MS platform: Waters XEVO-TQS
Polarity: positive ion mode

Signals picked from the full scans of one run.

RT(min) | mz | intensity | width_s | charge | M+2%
5.93 | 162.393 | 4.0e6 | 65 | - | -
5.93 | 143.768 | 3.8e6 | 16 | - | -
5.95 | 128.214 | 4.8e6 | 34 | - | -
5.95 | 88.019 | 4.0e6 | 10 | - | -
5.97 | 118.229 | 3.8e6 | 51 | - | -
5.98 | 148.440 | 5.3e6 | 171 | - | -
5.98 | 123.926 | 4.5e6 | 24 | - | -
5.98 | 149.720 | 4.1e6 | 36 | - | -
5.98 | 140.823 | 3.9e6 | 15 | - | -
5.98 | 127.638 | 3.8e6 | 54 | - | -
6.00 | 117.781 | 4.4e6 | 131 | - | -
6.07 | 115.925 | 3.9e6 | 61 | - | -
6.08 | 161.561 | 4.6e6 | 92 | - | -
6.12 | 141.399 | 3.8e6 | 30 | - | -
6.13 | 128.214 | 4.9e6 | 18 | - | -
6.13 | 144.024 | 4.5e6 | 18 | - | -
6.13 | 163.481 | 4.3e6 | 20 | - | -
6.13 | 129.814 | 4.0e6 | 10 | - | -
6.13 | 163.289 | 4.0e6 | 48 | - | -
6.15 | 282.787 | 4.5e6 | 23 | - | -
6.17 | 193.115 | 5.5e6 | 229 | - | -
6.17 | 184.283 | 3.9e6 | 35 | - | -
6.18 | 60.945 | 5.5e6 | 127 | - | -
6.18 | 115.861 | 5.0e6 | 8 | - | -
6.18 | 145.240 | 4.9e6 | 6 | - | -
6.18 | 164.185 | 4.7e6 | 54 | - | -
6.20 | 61.137 | 4.6e6 | 73 | - | -
6.20 | 123.990 | 4.2e6 | 63 | - | -
6.22 | 145.048 | 4.1e6 | 24 | - | -
6.22 | 198.876 | 3.8e6 | 9 | - | -
6.25 | 199.388 | 3.9e6 | 15 | - | -
6.27 | 193.243 | 4.7e6 | 19 | - | -
6.27 | 163.545 | 4.5e6 | 103 | - | -
6.27 | 97.556 | 4.3e6 | 12 | - | -
6.28 | 97.236 | 4.0e6 | 46 | - | -
6.30 | 159.257 | 4.4e6 | 16 | - | -
6.30 | 165.273 | 4.2e6 | 41 | - | -
6.32 | 118.101 | 4.6e6 | 45 | - | -
6.32 | 123.670 | 4.5e6 | 53 | - | -
6.32 | 162.201 | 4.1e6 | 24 | - | -
6.33 | 163.481 | 3.9e6 | 39 | - | -
6.35 | 143.063 | 4.4e6 | 97 | - | -
6.35 | 98.004 | 4.0e6 | 105 | - | -
6.35 | 282.595 | 3.9e6 | 26 | - | -
6.38 | 117.909 | 5.0e6 | 178 | - | -
6.40 | 162.073 | 4.5e6 | 26 | - | -
6.40 | 61.137 | 4.4e6 | 13 | - | -
6.42 | 145.176 | 4.2e6 | 21 | - | -
6.45 | 127.766 | 4.0e6 | 44 | - | -
6.45 | 143.703 | 3.8e6 | 20 | - | -
6.47 | 144.984 | 5.1e6 | 171 | - | -
6.48 | 162.137 | 4.2e6 | 38 | - | -
6.50 | 226.910 | 4.7e6 | 37 | - | -
6.50 | 60.625 | 4.6e6 | 162 | - | -
6.50 | 123.926 | 4.2e6 | 29 | - | -
6.52 | 123.606 | 4.0e6 | 57 | - | -
6.52 | 117.653 | 3.9e6 | 42 | - | -
6.53 | 283.107 | 4.7e6 | 96 | - | -
6.53 | 127.574 | 4.1e6 | 22 | - | -
6.53 | 97.684 | 3.9e6 | 26 | - | -
6.55 | 141.399 | 4.0e6 | 18 | - | -
6.57 | 123.798 | 5.1e6 | 6 | - | -
6.60 | 191.323 | 5.2e6 | 16 | - | -
6.60 | 301.220 | 4.2e6 | 38 | - | -
6.62 | 172.634 | 3.9e6 | 8 | - | -
6.63 | 98.132 | 4.6e6 | 74 | - | -
6.63 | 96.276 | 3.9e6 | 28 | - | -
6.63 | 97.748 | 3.9e6 | 15 | - | -
6.65 | 180.378 | 4.5e6 | 35 | - | -
6.67 | 218.910 | 4.2e6 | 26 | - | -
6.68 | 300.708 | 6.1e6 | 209 | - | -
6.68 | 130.070 | 4.5e6 | 10 | - | -
6.68 | 144.856 | 3.8e6 | 75 | - | -
6.72 | 142.679 | 5.9e6 | 34 | - | -
6.73 | 218.782 | 3.9e6 | 11 | - | -
6.75 | 157.337 | 4.9e6 | 195 | - | -
6.77 | 144.792 | 4.8e6 | 28 | - | -
6.77 | 142.807 | 4.3e6 | 41 | - | -
6.78 | 193.179 | 5.4e6 | 23 | - | -
6.80 | 117.717 | 4.8e6 | 32 | - | -
6.82 | 128.022 | 3.8e6 | 12 | - | -
6.87 | 192.603 | 5.0e6 | 50 | - | -
6.87 | 128.214 | 4.5e6 | 26 | - | -
6.87 | 198.812 | 4.1e6 | 7 | - | -
6.88 | 183.451 | 4.4e6 | 49 | - | -
6.92 | 145.048 | 4.3e6 | 52 | - | -
6.93 | 117.461 | 4.2e6 | 14 | - | -
6.93 | 118.037 | 3.9e6 | 37 | - | -
6.93 | 119.318 | 3.9e6 | 8 | - | -
6.97 | 278.882 | 4.4e6 | 5 | - | -
6.97 | 282.979 | 4.2e6 | 35 | - | -
6.97 | 227.038 | 3.8e6 | 23 | - | -
6.98 | 97.876 | 4.7e6 | 182 | - | -
7.00 | 199.452 | 4.1e6 | 30 | - | -
7.02 | 192.731 | 5.6e6 | 114 | - | -
7.02 | 193.243 | 4.2e6 | 19 | - | -
7.03 | 60.689 | 4.3e6 | 61 | - | -
7.07 | 283.043 | 4.7e6 | 86 | - | -
7.07 | 226.974 | 4.0e6 | 49 | - | -
7.10 | 122.326 | 4.9e6 | 181 | - | -
